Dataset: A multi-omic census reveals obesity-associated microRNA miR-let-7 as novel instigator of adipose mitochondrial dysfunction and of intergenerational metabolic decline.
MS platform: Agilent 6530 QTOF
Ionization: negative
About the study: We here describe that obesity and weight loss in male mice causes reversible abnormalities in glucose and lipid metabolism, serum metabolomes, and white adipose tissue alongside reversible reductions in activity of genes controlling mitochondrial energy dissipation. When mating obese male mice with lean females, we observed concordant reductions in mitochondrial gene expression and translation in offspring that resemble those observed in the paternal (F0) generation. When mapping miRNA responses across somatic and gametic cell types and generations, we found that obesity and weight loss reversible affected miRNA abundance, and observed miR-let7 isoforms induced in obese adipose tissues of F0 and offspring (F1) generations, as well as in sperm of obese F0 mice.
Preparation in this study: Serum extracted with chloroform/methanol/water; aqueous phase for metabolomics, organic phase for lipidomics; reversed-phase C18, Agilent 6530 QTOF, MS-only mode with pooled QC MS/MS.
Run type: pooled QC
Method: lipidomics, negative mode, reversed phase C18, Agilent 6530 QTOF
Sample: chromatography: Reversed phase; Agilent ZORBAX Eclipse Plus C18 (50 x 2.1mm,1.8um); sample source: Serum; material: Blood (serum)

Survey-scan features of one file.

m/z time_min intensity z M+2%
197.962 4.32 1.2e3 - -
101.004 4.32 1.2e3 - -
628.496 4.33 1.5e3 1 20
1064.692 4.33 1.7e3 1 -
291.009 4.33 1.3e3 - -
239.093 4.34 1.8e3 - -
225.002 4.34 1.2e3 - -
495.367 4.34 1.0e3 - -
101.934 4.34 9.6e2 - -
197.049 4.34 1.1e3 - -
466.310 4.35 1.7e3 1 -
848.540 4.35 9.3e2 - -
421.155 4.36 1.6e3 - -
217.123 4.37 1.1e3 - -
847.534 4.37 1.6e3 - -
113.071 4.37 1.5e3 - -
376.102 4.37 1.3e3 - -
422.137 4.37 9.8e2 - -
551.031 4.37 1.5e3 - -
138.020 4.37 9.1e2 - -
159.977 4.38 2.1e3 - -
917.536 4.39 1.2e3 - -
397.331 4.39 9.8e2 - -
633.034 4.40 9.0e2 - -
771.516 4.41 1.3e3 - -
747.551 4.41 1.3e3 - -
306.027 4.41 1.2e3 - -
837.543 4.41 1.5e3 - -
721.502 4.42 1.3e3 1 -
742.537 4.42 1.3e3 - -
341.113 4.42 1.1e3 - -
709.019 4.42 9.9e2 - -
790.547 4.43 9.4e2 - -
225.005 4.43 9.1e2 - -
277.184 4.44 9.6e2 - -
771.531 4.44 1.5e3 - -
393.298 4.44 1.3e3 - -
773.534 4.44 9.2e2 - -
766.538 4.44 1.5e3 1 -
119.124 4.46 2.0e3 - -
